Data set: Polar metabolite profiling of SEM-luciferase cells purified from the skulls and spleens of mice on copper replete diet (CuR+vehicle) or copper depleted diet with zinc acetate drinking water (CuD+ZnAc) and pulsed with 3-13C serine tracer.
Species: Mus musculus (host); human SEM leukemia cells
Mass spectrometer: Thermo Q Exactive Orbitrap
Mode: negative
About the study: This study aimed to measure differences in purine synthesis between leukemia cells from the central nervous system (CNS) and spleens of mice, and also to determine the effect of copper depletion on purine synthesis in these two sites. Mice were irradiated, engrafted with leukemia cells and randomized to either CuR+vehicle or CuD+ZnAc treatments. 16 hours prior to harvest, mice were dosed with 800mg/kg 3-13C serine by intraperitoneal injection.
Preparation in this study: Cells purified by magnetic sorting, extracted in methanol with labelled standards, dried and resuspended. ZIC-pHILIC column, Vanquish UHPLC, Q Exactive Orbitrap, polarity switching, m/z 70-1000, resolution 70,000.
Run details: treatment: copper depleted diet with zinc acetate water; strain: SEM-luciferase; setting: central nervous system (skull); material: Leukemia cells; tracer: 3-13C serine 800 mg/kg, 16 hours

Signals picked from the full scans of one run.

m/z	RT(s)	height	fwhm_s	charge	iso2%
335.948	170	8.7e5	8	-	-
248.080	170	8.6e5	7	-	-
392.987	170	7.8e5	17	-	-
94.983	170	6.2e5	8	-	-
200.966	170	4.5e5	15	-	-
150.986	171	3.4e6	22	-	-
167.989	171	3.3e6	28	-	-
260.923	171	2.8e6	22	-	-
185.961	171	2.0e6	16	-	-
168.967	171	2.0e6	21	-	-
116.964	171	1.6e6	14	-	-
414.921	171	1.2e6	18	-	-
125.978	171	9.9e5	11	-	-
167.959	171	9.2e5	6	-	-
404.931	171	8.9e5	6	-	-
121.041	171	8.0e5	9	-	-
193.003	171	7.2e5	5	-	-
592.756	171	6.2e5	10	-	-
294.961	172	4.6e6	25	-	-
430.929	172	2.4e6	14	-	-
856.887	172	1.2e6	5	-	-
855.889	172	1.1e6	8	-	-
456.941	172	7.6e5	8	-	-
100.953	172	6.9e5	10	-	-
70.996	172	4.8e5	8	-	-
108.976	173	4.6e6	31	-	-
426.908	173	2.6e6	15	-	-
379.993	173	1.4e6	8	-	-
127.976	173	1.2e6	11	-	-
127.968	173	1.0e6	8	-	-
426.977	173	1.0e6	13	-	-
367.972	174	2.8e6	15	-	-
105.022	174	2.2e6	16	-	-
290.980	174	1.5e6	11	-	-
137.978	174	1.3e6	18	-	-
89.999	174	8.1e5	10	-	-
854.888	176	2.8e6	14	-	-
79.019	176	1.8e6	24	-	-
321.966	176	1.7e6	7	-	-
143.959	176	1.3e6	18	-	-
261.959	177	3.8e6	19	-	-
261.975	177	3.4e6	7	-	-
156.966	177	2.8e6	18	-	-
155.963	177	2.2e6	14	-	-
825.914	177	1.8e6	5	-	-
136.990	177	1.2e6	9	-	-
84.992	177	1.1e6	7	-	-
92.014	178	4.3e6	17	-	-
144.959	178	3.7e6	16	-	-
139.964	178	2.2e6	19	-	-
125.012	178	2.0e6	19	-	-
290.958	178	1.9e6	17	-	-
178.987	178	1.9e6	16	-	-
343.968	178	1.3e6	10	-	-
618.958	179	3.7e6	22	-	-
95.014	179	3.7e6	26	-	-
111.986	179	3.3e6	30	-	-
226.009	179	2.5e6	8	-	-
199.949	179	2.4e6	17	-	-
215.988	179	1.7e6	6	-	-
170.980	180	2.6e6	19	-	-
187.949	180	2.5e6	18	-	-
231.955	180	1.7e6	14	-	-
275.988	180	1.6e6	19	-	-
107.014	180	1.6e6	15	-	-
98.991	181	3.7e6	26	-	-
83.991	181	2.9e6	5	-	-
105.022	181	2.9e6	28	-	-
94.996	181	2.9e6	15	-	-
189.980	181	2.8e6	16	-	-
92.998	182	3.4e6	89	-	-
394.752	182	2.0e6	10	-	-
417.951	182	2.0e6	10	-	-
302.968	182	1.8e6	22	-	-
372.958	182	1.4e6	13	-	-
226.010	184	4.0e6	13	-	-
78.906	184	1.4e6	10	-	-
111.991	185	3.5e6	8	-	-
233.978	185	3.0e6	15	-	-
156.996	185	2.3e6	7	-	-
205.992	185	2.0e6	10	-	-
262.978	185	1.9e6	10	-	-
176.018	185	1.8e6	8	-	-
156.001	186	1.9e6	13	-	-
814.923	187	3.4e6	23	-	-
80.981	187	1.5e6	25	-	-
139.982	188	2.7e6	33	-	-
81.976	188	1.7e6	16	-	-
177.002	189	1.9e6	14	-	-
394.925	190	3.2e6	15	-	-
109.983	190	3.1e6	32	-	-
199.991	190	2.5e6	13	-	-
198.986	190	2.4e6	28	-	-
108.995	190	1.9e6	26	-	-
258.091	192	4.4e6	9	-	-
153.989	192	4.1e6	46	-	-
154.997	192	3.4e6	19	-	-
154.995	192	3.1e6	19	-	-
192.979	192	3.0e6	42	-	-
263.973	192	2.5e6	17	-	-
589.778	193	4.0e6	29	-	-
84.976	193	3.6e6	61	-	-
141.985	193	3.4e6	26	-	-
201.997	194	2.7e6	26	-	-
111.986	195	3.5e6	9	-	-
247.978	195	2.4e6	31	-	-
226.010	196	4.0e6	8	-	-
228.008	196	2.9e6	47	-	-
108.004	197	2.1e6	15	-	-
214.996	198	3.5e6	28	-	-
257.952	198	2.5e6	7	-	-
94.996	200	4.1e6	30	-	-
154.996	201	4.5e6	11	-	-
823.917	201	3.6e6	14	-	-
173.027	202	2.1e6	23	-	-
262.984	203	4.1e6	23	-	-
394.925	203	4.1e6	10	-	-
395.180	203	3.9e6	21	-	-
189.980	203	3.5e6	37	-	-
178.988	203	3.3e6	31	-	-
217.982	203	3.0e6	6	-	-
136.994	203	2.0e6	11	-	-
88.107	204	3.0e6	18	-	-
176.984	205	4.1e6	52	-	-
241.975	205	3.1e6	33	-	-
229.017	206	4.4e6	61	-	-
813.927	206	3.8e6	53	-	-
263.972	208	3.2e6	28	-	-
108.000	208	2.6e6	10	-	-
154.004	209	3.7e6	9	-	-
109.983	209	3.2e6	14	-	-
379.008	209	3.1e6	11	-	-
590.279	209	2.3e6	23	-	-
188.984	210	4.3e6	67	-	-
134.007	212	4.4e6	62	-	-
140.991	213	3.9e6	13	-	-
147.015	213	1.9e6	18	-	-
589.778	216	3.3e6	5	-	-
199.991	216	2.3e6	17	-	-
184.023	217	4.4e6	53	-	-
154.996	217	3.3e6	6	-	-
168.046	218	4.3e6	55	-	-
257.952	218	3.1e6	14	-	-
202.987	220	4.1e6	56	-	-
154.996	220	4.0e6	9	-	-
226.010	221	4.0e6	21	-	-
201.997	221	2.7e6	17	-	-
198.986	221	2.5e6	10	-	-
177.002	221	2.2e6	9	-	-
394.761	223	3.8e6	7	-	-
126.986	224	4.2e6	13	-	-
212.018	224	4.0e6	89	-	-
174.015	224	3.6e6	10	-	-
247.978	227	3.8e6	24	-	-
141.985	227	2.5e6	25	-	-
214.996	228	2.4e6	9	-	-
78.906	228	2.3e6	87	-	-
98.991	229	3.5e6	29	-	-
257.956	231	4.0e6	15	-	-
154.004	232	4.3e6	6	-	-
156.001	232	2.8e6	33	-	-
258.013	233	3.5e6	17	-	-
111.986	233	2.5e6	13	-	-
226.010	234	4.1e6	15	-	-
243.986	235	4.3e6	50	-	-
178.988	235	3.0e6	24	-	-
170.992	235	2.7e6	10	-	-
88.107	236	3.3e6	58	-	-
814.923	237	2.8e6	9	-	-
214.996	239	3.1e6	6	-	-
88.105	240	3.7e6	69	-	-
91.717	240	3.3e6	28	-	-
84.976	240	2.8e6	44	-	-
219.983	244	4.3e6	69	-	-
194.012	244	3.6e6	45	-	-
154.004	244	3.6e6	5	-	-
226.009	244	3.6e6	10	-	-
91.718	244	3.3e6	44	-	-
152.985	244	3.1e6	29	-	-
105.022	244	2.2e6	14	-	-
232.986	245	3.6e6	75	-	-
230.995	245	2.5e6	10	-	-
98.991	247	2.8e6	32	-	-
154.997	248	4.6e6	25	-	-
228.008	248	3.5e6	46	-	-
189.980	249	3.0e6	32	-	-
263.973	249	2.2e6	16	-	-
176.984	250	2.4e6	10	-	-
197.983	251	3.4e6	13	-	-
178.987	251	2.4e6	8	-	-
243.986	252	3.0e6	15	-	-
277.990	253	4.2e6	13	-	-
261.990	253	3.0e6	28	-	-
174.984	255	4.5e6	15	-	-
218.991	255	4.4e6	52	-	-
94.996	255	3.8e6	45	-	-
233.977	256	4.6e6	23	-	-
226.010	257	4.1e6	33	-	-
88.108	258	2.4e6	34	-	-
151.994	261	2.8e6	13	-	-
215.988	264	2.8e6	15	-	-
192.979	264	2.5e6	10	-	-
233.987	264	2.5e6	11	-	-
141.985	264	2.0e6	10	-	-
243.986	265	3.4e6	15	-	-
91.717	265	3.2e6	17	-	-
140.990	265	3.1e6	11	-	-
241.975	265	3.1e6	55	-	-
247.978	265	2.9e6	15	-	-
138.991	266	4.1e6	10	-	-
236.969	266	4.0e6	21	-	-
220.974	266	3.6e6	25	-	-
156.001	266	2.8e6	11	-	-
178.987	266	2.6e6	18	-	-
176.984	266	2.3e6	18	-	-
120.999	267	3.9e6	22	-	-
576.769	267	3.3e6	9	-	-
198.015	267	2.4e6	9	-	-
577.272	268	3.9e6	6	-	-
160.062	268	1.9e6	11	-	-
164.072	270	3.8e6	18	-	-
109.983	270	2.7e6	11	-	-
108.004	270	1.8e6	7	-	-
176.018	270	1.4e6	8	-	-
813.928	271	4.1e6	94	-	-
276.017	271	3.2e6	5	-	-
126.968	271	2.9e6	14	-	-
94.981	272	3.6e6	21	-	-
138.002	272	3.4e6	30	-	-
111.009	272	2.5e6	11	-	-
292.965	272	2.2e6	10	-	-
422.997	272	2.2e6	9	-	-
150.002	272	2.1e6	19	-	-
141.985	272	1.7e6	11	-	-
214.010	272	1.4e6	14	-	-
142.963	273	2.2e6	19	-	-
339.201	274	4.3e6	30	-	-
814.923	274	3.4e6	17	1	-
335.018	274	3.0e6	14	-	-
283.265	274	2.8e6	9	-	-
167.005	274	2.6e6	14	-	-
218.975	274	1.3e6	13	-	-
590.785	275	2.8e6	13	-	-
151.994	275	1.4e6	11	-	-
119.035	275	1.3e6	21	-	-
372.959	276	1.7e6	68	-	-
293.177	276	1.3e6	44	-	-
822.914	278	2.2e6	38	-	-
108.976	278	1.2e6	13	-	-
178.073	278	1.1e6	14	-	-
103.040	279	2.7e6	25	-	-
618.958	279	1.6e6	29	-	-
735.177	279	1.5e6	40	-	-
312.173	279	1.3e6	37	-	-
154.982	279	1.2e6	9	-	-
179.057	279	9.7e5	9	-	-
258.095	280	3.5e6	19	-	-
257.873	280	2.6e6	21	-	-
394.917	280	1.6e6	13	-	-
199.991	280	1.1e6	15	-	-
213.982	280	9.1e5	18	-	-
228.951	281	3.0e6	27	-	-
343.968	281	1.7e6	60	-	-
136.041	281	1.6e6	30	-	-
380.988	281	1.2e6	23	-	-
218.104	282	1.6e6	23	-	-
134.047	282	1.1e6	15	-	-
85.005	282	1.0e6	11	-	-
584.978	282	9.2e5	9	-	-
246.971	282	9.0e5	13	-	-
85.030	282	9.0e5	14	-	-
286.973	282	8.7e5	7	-	-
116.072	283	2.1e6	21	-	-
707.146	283	2.1e6	68	-	-
326.189	283	2.0e6	15	-	-
226.010	283	1.5e6	16	-	-
418.944	283	1.3e6	44	-	-
136.994	283	1.2e6	30	-	-
178.988	283	1.1e6	34	-	-
176.093	284	1.3e6	15	-	-
394.748	284	1.1e6	14	-	-
263.973	284	9.6e5	16	-	-
117.020	284	9.6e5	21	-	-
136.004	284	8.3e5	13	-	-
594.980	286	1.9e6	72	-	-
261.062	286	1.2e6	14	-	-
84.975	287	1.1e6	11	-	-
177.002	287	1.1e6	11	-	-
173.027	287	9.9e5	11	-	-
135.945	287	8.3e5	26	-	-
395.181	288	2.0e6	50	-	-
123.009	288	1.8e6	10	-	-
338.959	288	1.3e6	54	-	-
222.983	289	2.5e6	36	-	-
791.002	289	1.4e6	62	-	-
319.004	289	1.2e6	48	-	-
156.996	289	9.7e5	6	-	-
95.014	289	7.9e5	11	-	-
823.916	289	7.5e5	14	-	-
306.968	290	2.2e6	41	-	-
261.990	290	1.4e6	22	-	-
428.934	291	3.0e6	25	-	-
283.988	291	1.6e6	14	-	-
395.943	291	1.4e6	76	-	-
106.041	291	1.3e6	14	-	-
147.015	291	1.1e6	15	-	-
83.025	291	1.0e6	19	-	-
87.009	291	9.6e5	18	-	-
176.018	291	9.1e5	21	-	-
277.010	291	7.8e5	14	-	-
174.015	291	7.7e5	10	-	-
214.010	291	6.7e5	11	-	-
154.996	292	1.8e6	11	-	-
150.040	292	1.1e6	6	-	-
147.020	292	9.2e5	24	-	-
154.982	292	8.5e5	30	-	-
625.952	292	6.8e5	11	-	-
427.941	294	3.7e6	62	-	-
219.983	294	1.2e6	14	-	-
88.107	294	9.9e5	49	-	-
395.009	295	1.5e6	15	-	-
151.994	295	5.4e5	9	-	-
247.978	296	7.8e5	33	-	-
270.043	297	1.4e6	40	-	-
205.160	297	1.0e6	17	-	-
243.991	298	8.3e5	11	-	-
195.004	298	7.1e5	13	-	-
310.978	298	6.2e5	6	-	-
154.997	299	1.7e6	11	-	-
152.985	299	9.9e5	7	-	-
91.718	300	7.5e5	11	-	-
258.096	302	1.5e6	18	-	-
179.057	302	9.0e5	24	-	-
121.030	302	8.0e5	16	-	-
396.997	302	7.7e5	13	-	-
156.996	302	7.4e5	25	-	-
394.752	303	1.7e6	19	-	-
257.868	303	1.6e6	18	-	-
161.036	303	9.6e5	22	-	-
230.995	303	6.4e5	15	-	-
200.985	303	5.2e5	9	-	-
154.058	304	2.1e6	19	-	-
258.009	304	1.1e6	8	-	-
258.091	305	1.9e6	32	-	-
98.991	305	9.3e5	29	-	-
95.014	306	6.4e5	6	-	-
759.975	307	3.7e6	77	-	-
159.030	308	2.4e6	18	-	-
394.917	308	1.1e6	11	-	-
828.898	308	9.6e5	41	-	-
92.998	308	7.7e5	28	-	-
141.985	308	5.7e5	10	-	-
399.962	310	8.1e5	11	-	-
199.991	310	5.9e5	13	-	-
153.993	311	1.9e6	17	-	-
395.997	311	1.3e6	9	-	-
152.036	311	6.4e5	8	-	-
88.107	311	6.2e5	59	-	-
230.009	312	8.2e5	9	-	-
83.025	312	6.5e5	46	-	-
106.996	313	3.9e6	29	-	-
277.991	313	1.5e6	55	-	-
152.985	314	1.0e6	32	-	-
218.104	314	8.6e5	38	-	-
110.025	314	7.1e5	8	-	-
167.989	314	4.7e5	8	-	-
693.130	315	7.4e5	9	-	-
201.997	315	5.0e5	15	-	-
908.022	317	6.9e5	11	-	-
760.970	318	1.9e6	59	-	-
161.036	318	7.6e5	9	-	-
136.994	318	7.5e5	15	-	-
138.989	319	1.6e6	15	-	-
226.010	319	9.1e5	16	-	-
217.982	319	5.3e5	7	-	-
141.020	320	3.0e6	16	-	-
189.980	320	8.4e5	15	-	-
721.161	322	2.1e6	25	-	-
432.922	322	1.3e6	23	-	-
377.055	322	1.1e6	21	-	-
91.717	322	7.6e5	26	-	-
289.038	323	4.4e6	23	-	-
263.041	323	1.9e6	25	-	-
395.009	323	1.8e6	35	-	-
390.039	323	1.6e6	28	-	-
395.996	323	1.4e6	32	-	-
761.972	323	8.3e5	18	-	-
312.173	323	6.8e5	10	-	-
184.023	323	6.7e5	16	-	-
96.009	323	3.3e5	6	-	-
394.917	325	1.2e6	22	-	-
378.972	325	8.2e5	28	-	-
316.041	325	7.2e5	21	-	-
230.995	325	6.9e5	10	-	-
131.091	325	6.8e5	28	-	-
307.049	325	5.1e5	16	-	-
595.995	326	5.7e5	12	-	-
153.993	327	1.4e6	15	-	-
722.164	327	9.1e5	35	-	-
396.998	327	7.3e5	23	-	-
